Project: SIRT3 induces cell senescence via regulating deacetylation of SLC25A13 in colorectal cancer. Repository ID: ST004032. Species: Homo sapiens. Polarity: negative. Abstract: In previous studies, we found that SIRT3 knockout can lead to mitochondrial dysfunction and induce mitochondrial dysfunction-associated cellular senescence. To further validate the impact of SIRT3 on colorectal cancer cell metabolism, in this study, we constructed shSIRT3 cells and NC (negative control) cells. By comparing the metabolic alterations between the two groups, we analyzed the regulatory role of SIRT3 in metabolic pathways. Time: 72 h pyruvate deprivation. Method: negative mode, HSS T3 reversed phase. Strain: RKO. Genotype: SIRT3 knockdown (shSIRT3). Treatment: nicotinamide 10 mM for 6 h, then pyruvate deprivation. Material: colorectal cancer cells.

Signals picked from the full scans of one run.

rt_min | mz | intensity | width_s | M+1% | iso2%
11.00 | 329.232 | 8.4e5 | 10 | - | -
11.00 | 333.090 | 7.8e5 | 7 | - | -
11.00 | 528.271 | 6.3e5 | 75 | - | -
11.00 | 237.112 | 3.6e5 | 4 | - | -
11.00 | 346.295 | 2.1e5 | 4 | - | -
11.00 | 228.993 | 1.9e5 | 5 | - | -
11.02 | 786.526 | 1.3e6 | 83 | - | -
11.02 | 885.546 | 1.2e6 | 75 | - | -
11.02 | 483.271 | 1.1e6 | 74 | - | -
11.02 | 716.412 | 5.8e5 | 5 | - | -
11.02 | 177.090 | 3.9e5 | 4 | - | -
11.02 | 350.008 | 3.8e5 | 4 | - | -
11.02 | 172.078 | 3.4e5 | 7 | - | -
11.02 | 163.896 | 2.1e5 | 21 | - | -
11.02 | 333.134 | 2.0e5 | 15 | - | -
11.03 | 289.068 | 1.3e6 | 5 | - | -
11.03 | 290.196 | 4.0e5 | 6 | - | -
11.03 | 742.427 | 3.6e5 | 5 | - | -
11.03 | 761.513 | 2.5e5 | 44 | - | -
11.03 | 165.054 | 2.5e5 | 9 | - | -
11.05 | 438.298 | 1.1e6 | 20 | 25 | -
11.05 | 554.286 | 2.9e5 | 72 | - | -
11.06 | 243.159 | 1.7e6 | 5 | 13 | -
11.06 | 612.349 | 4.7e5 | 25 | 42 | -
11.06 | 187.132 | 4.7e5 | 7 | - | -
11.06 | 340.202 | 3.2e5 | 57 | - | -
11.06 | 396.241 | 3.1e5 | 4 | - | -
11.06 | 311.221 | 2.3e5 | 14 | - | -
11.08 | 600.321 | 7.7e5 | 87 | - | -
11.08 | 380.219 | 7.3e5 | 5 | - | -
11.08 | 489.175 | 3.0e5 | 8 | - | -
11.08 | 585.349 | 2.2e5 | 16 | - | -
11.08 | 529.274 | 2.1e5 | 38 | - | -
11.08 | 819.549 | 2.0e5 | 12 | - | -
11.10 | 470.287 | 4.9e5 | 4 | - | -
11.10 | 171.945 | 2.6e5 | 46 | - | -
11.10 | 584.297 | 2.4e5 | 17 | - | -
11.10 | 283.227 | 2.0e5 | 28 | - | -
11.10 | 112.038 | 2.0e5 | 10 | - | -
11.11 | 286.128 | 2.4e6 | 5 | 15 | -
11.11 | 422.230 | 3.5e5 | 5 | - | -
11.11 | 582.339 | 2.8e5 | 43 | - | -
11.11 | 293.175 | 2.7e5 | 4 | - | -
11.11 | 354.115 | 2.7e5 | 4 | - | -
11.13 | 99.007 | 1.2e6 | 7 | - | -
11.13 | 166.049 | 4.8e5 | 8 | - | -
11.13 | 468.271 | 3.8e5 | 5 | - | -
11.13 | 149.059 | 2.6e5 | 6 | - | -
11.15 | 445.185 | 5.8e5 | 7 | - | -
11.15 | 636.345 | 4.3e5 | 22 | - | -
11.15 | 467.295 | 3.7e5 | 19 | - | -
11.15 | 193.085 | 3.6e5 | 4 | - | -
11.15 | 552.271 | 3.2e5 | 92 | - | -
11.15 | 257.175 | 2.1e5 | 7 | - | -
11.16 | 491.190 | 2.0e6 | 7 | 31 | -
11.16 | 510.281 | 1.0e6 | 5 | 20 | -
11.16 | 173.924 | 6.2e5 | 42 | - | -
11.16 | 511.303 | 2.8e5 | 69 | - | -
11.18 | 448.305 | 6.4e5 | 5 | - | -
11.18 | 508.339 | 3.9e5 | 36 | - | -
11.18 | 504.307 | 3.6e5 | 41 | - | -
11.18 | 530.284 | 2.7e5 | 26 | - | -
11.18 | 287.088 | 2.3e5 | 8 | - | -
11.18 | 538.349 | 2.3e5 | 9 | - | -
11.19 | 473.180 | 1.3e6 | 7 | 26 | -
11.19 | 331.248 | 7.2e5 | 8 | - | -
11.19 | 227.027 | 5.7e5 | 4 | - | -
11.19 | 558.281 | 5.1e5 | 74 | - | -
11.19 | 582.281 | 3.2e5 | 73 | - | -
11.19 | 507.271 | 2.9e5 | 83 | - | -
11.19 | 494.251 | 2.2e5 | 52 | - | -
11.19 | 181.070 | 2.2e5 | 50 | - | -
11.19 | 476.276 | 1.9e5 | 21 | - | -
11.21 | 446.229 | 1.6e6 | 6 | 23 | -
11.21 | 466.292 | 1.5e6 | 21 | - | -
11.21 | 688.489 | 4.1e5 | 47 | - | -
11.21 | 484.275 | 2.8e5 | 42 | - | -
11.21 | 562.223 | 2.0e5 | 10 | - | -
11.23 | 599.318 | 2.3e6 | 87 | - | -
11.23 | 597.302 | 1.9e6 | 96 | - | -
11.23 | 241.143 | 1.7e6 | 5 | 14 | -
11.23 | 282.206 | 1.3e6 | 5 | - | -
11.23 | 810.526 | 7.7e5 | 68 | - | -
11.23 | 469.363 | 4.6e5 | 4 | - | -
11.23 | 434.175 | 3.9e5 | 23 | - | -
11.23 | 766.538 | 3.6e5 | 54 | - | -
11.23 | 197.153 | 3.1e5 | 4 | - | -
11.23 | 687.541 | 2.4e5 | 53 | - | -
11.23 | 712.274 | 2.0e5 | 18 | - | -
11.24 | 534.281 | 2.3e6 | 5 | 32 | -
11.24 | 96.836 | 6.7e5 | 7 | - | -
11.24 | 506.287 | 6.5e5 | 64 | - | -
11.24 | 303.144 | 5.8e5 | 4 | - | -
11.24 | 855.656 | 5.7e5 | 50 | - | -
11.24 | 836.533 | 4.7e5 | 82 | - | -
11.24 | 673.374 | 3.0e5 | 4 | - | -
11.24 | 983.643 | 2.2e5 | 16 | - | -
11.24 | 165.054 | 1.9e5 | 9 | - | -
11.26 | 109.039 | 2.1e6 | 31 | - | -
11.26 | 227.127 | 1.2e6 | 6 | - | -
11.26 | 321.130 | 1.1e6 | 5 | - | -
11.26 | 214.133 | 9.8e5 | 8 | - | -
11.26 | 299.149 | 9.6e5 | 5 | - | -
11.26 | 774.490 | 6.7e5 | 4 | 41 | -
11.26 | 382.071 | 4.9e5 | 5 | - | -
11.26 | 556.267 | 2.1e5 | 67 | - | -
11.26 | 162.065 | 2.1e5 | 12 | - | -
11.27 | 134.045 | 2.1e6 | 69 | - | -
11.27 | 313.237 | 1.1e6 | 7 | 16 | -
11.27 | 96.836 | 5.8e5 | 11 | - | -
11.27 | 507.293 | 4.4e5 | 5 | - | -
11.27 | 353.068 | 3.5e5 | 4 | - | -
11.27 | 358.258 | 3.3e5 | 16 | - | -
11.27 | 794.543 | 2.5e5 | 59 | - | -
11.29 | 583.334 | 1.1e6 | 21 | 33 | -
11.29 | 558.311 | 6.4e5 | 12 | - | -
11.29 | 610.370 | 2.6e5 | 21 | - | -
11.29 | 667.187 | 2.1e5 | 15 | - | -
11.31 | 634.331 | 2.4e6 | 17 | 34 | -
11.31 | 556.315 | 1.9e6 | 17 | - | -
11.31 | 598.306 | 6.1e5 | 95 | - | -
11.31 | 714.274 | 4.1e5 | 17 | - | -
11.31 | 191.106 | 3.9e5 | 5 | - | -
11.31 | 817.575 | 2.5e5 | 41 | - | -
11.31 | 583.285 | 2.2e5 | 30 | - | -
11.31 | 764.522 | 2.1e5 | 32 | - | -
11.31 | 604.371 | 2.1e5 | 19 | - | -
11.31 | 141.587 | 2.1e5 | 13 | - | -
11.31 | 605.354 | 1.9e5 | 15 | - | -
11.32 | 716.521 | 1.4e6 | 57 | - | -
11.32 | 638.274 | 1.2e6 | 17 | 42 | -
11.32 | 850.557 | 6.7e5 | 49 | - | -
11.32 | 455.239 | 4.0e5 | 30 | - | -
11.32 | 829.640 | 3.4e5 | 47 | 36 | -
11.32 | 601.324 | 2.7e5 | 21 | - | -
11.32 | 167.930 | 2.0e5 | 12 | - | -
11.34 | 831.592 | 2.2e6 | 53 | - | -
11.34 | 790.593 | 1.4e6 | 53 | - | -
11.34 | 827.561 | 8.0e5 | 46 | - | -
11.34 | 353.047 | 7.7e5 | 5 | - | -
11.34 | 497.346 | 6.1e5 | 6 | - | -
11.34 | 533.286 | 3.7e5 | 36 | - | -
11.34 | 616.360 | 3.7e5 | 21 | - | -
11.34 | 552.365 | 3.4e5 | 35 | - | -
11.34 | 789.581 | 3.0e5 | 26 | - | -
11.34 | 818.587 | 2.6e5 | 53 | - | -
11.34 | 846.530 | 2.2e5 | 15 | - | -
11.35 | 187.132 | 7.7e5 | 6 | - | -
11.35 | 452.313 | 5.3e5 | 15 | - | -
11.35 | 604.300 | 4.5e5 | 11 | - | -
11.35 | 816.572 | 3.3e5 | 47 | - | -
11.35 | 211.132 | 3.1e5 | 9 | - | -
11.35 | 853.575 | 2.9e5 | 44 | - | -
11.35 | 819.550 | 2.3e5 | 42 | - | -
11.35 | 405.172 | 2.3e5 | 35 | - | -
11.35 | 453.178 | 2.2e5 | 21 | - | -
11.35 | 259.154 | 2.0e5 | 4 | - | -
11.35 | 117.054 | 1.9e5 | 40 | - | -
11.35 | 283.136 | 1.9e5 | 32 | - | -
11.37 | 435.250 | 5.0e5 | 62 | - | -
11.37 | 257.175 | 4.4e5 | 5 | - | -
11.37 | 197.019 | 4.0e5 | 5 | - | -
11.37 | 816.609 | 3.4e5 | 62 | - | -
11.37 | 856.659 | 3.1e5 | 46 | 44 | -
11.37 | 281.247 | 2.1e5 | 15 | - | -
11.39 | 586.343 | 4.9e5 | 4 | - | -
11.39 | 496.303 | 4.7e5 | 4 | - | -
11.39 | 335.221 | 2.7e5 | 14 | - | -
11.39 | 201.148 | 2.2e5 | 7 | - | -
11.39 | 821.565 | 2.2e5 | 52 | - | -
11.39 | 733.547 | 1.9e5 | 45 | - | -
11.40 | 743.539 | 8.5e5 | 57 | - | -
11.40 | 791.597 | 7.3e5 | 51 | 26 | -
11.40 | 415.316 | 5.7e5 | 4 | - | -
11.40 | 269.138 | 3.6e5 | 6 | - | -
11.40 | 236.104 | 3.1e5 | 4 | - | -
11.40 | 560.297 | 2.9e5 | 5 | - | -
11.40 | 305.247 | 2.8e5 | 28 | - | -
11.42 | 824.541 | 7.7e5 | 49 | 53 | -
11.42 | 287.222 | 6.1e5 | 7 | - | -
11.42 | 747.497 | 4.4e5 | 47 | - | -
11.42 | 225.148 | 4.4e5 | 8 | - | -
11.42 | 621.302 | 4.4e5 | 39 | - | -
11.42 | 763.564 | 3.1e5 | 69 | - | -
11.42 | 844.529 | 3.1e5 | 24 | - | -
11.42 | 872.560 | 2.8e5 | 48 | - | -
11.42 | 870.544 | 2.5e5 | 56 | - | -
11.42 | 89.173 | 1.9e5 | 49 | - | -
11.44 | 509.286 | 1.8e6 | 59 | - | -
11.44 | 424.245 | 1.5e6 | 5 | 18 | -
11.44 | 828.572 | 1.4e6 | 49 | - | -
11.44 | 620.289 | 3.9e5 | 31 | - | -
11.44 | 765.581 | 3.2e5 | 20 | - | -
11.44 | 760.546 | 2.0e5 | 24 | - | -
11.44 | 842.513 | 2.0e5 | 38 | - | -
11.45 | 524.334 | 2.1e6 | 16 | 29 | -
11.45 | 360.274 | 2.1e6 | 5 | 24 | -
11.45 | 464.313 | 1.1e6 | 28 | 31 | -
11.45 | 749.568 | 1.0e6 | 53 | - | -
11.45 | 746.550 | 6.2e5 | 51 | - | -
